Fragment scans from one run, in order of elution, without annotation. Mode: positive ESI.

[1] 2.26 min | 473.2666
strong (>30%): 456.2792
medium (5-30%): 357.1274 421.8462 462.0472 323.6862 269.9223 279.8786 415.1713 437.1237 236.1841

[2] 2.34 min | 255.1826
strong (>30%): 237.1411
medium (5-30%): 195.1582 219.1440 209.1940 155.0323 147.1210 199.1764 179.1171 171.0143 177.1310

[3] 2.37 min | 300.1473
strong (>30%): 283.1613 282.2516
medium (5-30%): 268.2751 136.0702 198.1820
weak (<5%): 225.2367

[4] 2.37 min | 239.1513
strong (>30%): 133.0865
medium (5-30%): 239.1483 177.1116 195.1232 151.0967
weak (<5%): 183.9944 202.0751 198.8714 170.9833

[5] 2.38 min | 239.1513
strong (>30%): 133.0829 177.1381
medium (5-30%): 221.1939 151.1380 195.2442
weak (<5%): 193.1858

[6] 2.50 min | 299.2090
strong (>30%): 198.1682
medium (5-30%): 268.3124 267.2365 256.2814 282.2468 199.2125 281.2762
weak (<5%): 184.1543

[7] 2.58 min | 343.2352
strong (>30%): 201.1403
medium (5-30%): 199.1602 282.2939
weak (<5%): 116.1304

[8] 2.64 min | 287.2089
strong (>30%): 255.1819 226.2210
medium (5-30%): 177.2038 213.1530 155.1782
weak (<5%): 269.1617 184.2287 270.2368 143.1345 227.0596

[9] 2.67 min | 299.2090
strong (>30%): 198.1204
medium (5-30%): 155.0850 256.1463 268.2392 267.2065 282.2312 281.1819
weak (<5%): 184.1795

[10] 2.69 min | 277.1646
strong (>30%): 231.2295 259.1909 203.2071 219.0865
medium (5-30%): 156.1994 245.0193 165.1183 249.2035 141.0888 143.1135

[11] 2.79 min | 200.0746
strong (>30%): 183.1185
medium (5-30%): 171.1974 130.1614 165.1985 164.1825 140.0675 72.0928

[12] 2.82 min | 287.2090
strong (>30%): 255.2054
medium (5-30%): 184.2089 241.3044 116.1211 205.0952 242.2616 227.1595 177.1183 251.2362 128.9857

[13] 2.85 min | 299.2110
strong (>30%): 198.1233 268.2836
medium (5-30%): 281.2159 155.1860 256.2050 282.3046
weak (<5%): 238.2779 253.2826 84.1105 199.2523

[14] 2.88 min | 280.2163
strong (>30%): 262.3304 210.1617
medium (5-30%): 149.9701 105.0231 239.2057 137.0923 153.9720 251.9004 201.0980 244.2733

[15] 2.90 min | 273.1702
strong (>30%): 255.2786 215.1551 241.0289 198.1848 111.0558 227.2747
medium (5-30%): 191.1648 181.1850 155.0975 112.1267

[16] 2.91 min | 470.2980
strong (>30%): 453.1946 333.2141 161.0822
medium (5-30%): 103.1128 293.2185 275.2587
weak (<5%): 451.4983

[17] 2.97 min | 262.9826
strong (>30%): 105.0157 245.2820 181.1688
medium (5-30%): 205.2558 216.8122 244.2817 171.1542 203.2210 145.0571
weak (<5%): 177.2189

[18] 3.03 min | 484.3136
strong (>30%): 347.2188 467.2460
medium (5-30%): 307.1505 161.1013 289.1783 103.1145
weak (<5%): 464.7265 465.7184 179.1082

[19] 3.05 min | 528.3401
strong (>30%): 333.2087 161.0462 511.3199 219.0798 391.3196
medium (5-30%): 103.1191
weak (<5%): 509.3533 516.3881 371.2518

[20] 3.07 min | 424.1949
strong (>30%): 301.2605 339.0568 407.3109 336.3549 252.2457 185.1374 160.1302 392.3164 347.3300 383.0404

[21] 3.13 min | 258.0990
strong (>30%): 258.0978
medium (5-30%): 156.1387
weak (<5%): 142.0990 221.8074 212.1687 108.1358 250.0951

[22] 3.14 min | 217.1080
strong (>30%): 173.1800 155.1636 199.2121 158.1495
medium (5-30%): 130.0584 111.1239 176.0961 99.0822 134.9716 129.0857

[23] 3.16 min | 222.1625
strong (>30%): 222.1622
weak (<5%): 144.0689 156.9028 192.1021 199.1111 100.0019

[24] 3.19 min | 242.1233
strong (>30%): 224.1722 225.2215 127.0471 171.1856
medium (5-30%): 206.2292 182.9988 196.0722 181.1649 134.9905

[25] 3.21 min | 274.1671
strong (>30%): 171.9965 242.1464 257.2099 144.0306
medium (5-30%): 231.8747 206.0875 170.0624 116.0090 221.8380 203.2126

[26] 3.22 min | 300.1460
strong (>30%): 254.3119 283.2817
medium (5-30%): 225.2381 97.0607 281.3342 257.1431 240.1190 226.2238 188.2218 106.0744

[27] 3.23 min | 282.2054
strong (>30%): 250.1785
weak (<5%): 269.2552 126.0898 152.8675 101.0337 95.0547

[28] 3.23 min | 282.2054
strong (>30%): 250.2518
medium (5-30%): 265.2916 212.2519
weak (<5%): 246.2122 195.2027

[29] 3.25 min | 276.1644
strong (>30%): 258.8399 206.2620 212.2484 268.3343
medium (5-30%): 203.1284 234.2412 205.2092 174.2079 240.8387

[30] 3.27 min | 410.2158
strong (>30%): 393.4161 392.4149
medium (5-30%): 240.1465 350.2617 377.2708 308.9919 364.3028 161.1834 328.1845 294.3153

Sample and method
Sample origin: Homo sapiens
Mass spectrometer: LTQ Orbitrap Velos
This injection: treatment: viral protein NSP10 plasmid; material: cells; strain: HEK293T; time: 48 h
Project: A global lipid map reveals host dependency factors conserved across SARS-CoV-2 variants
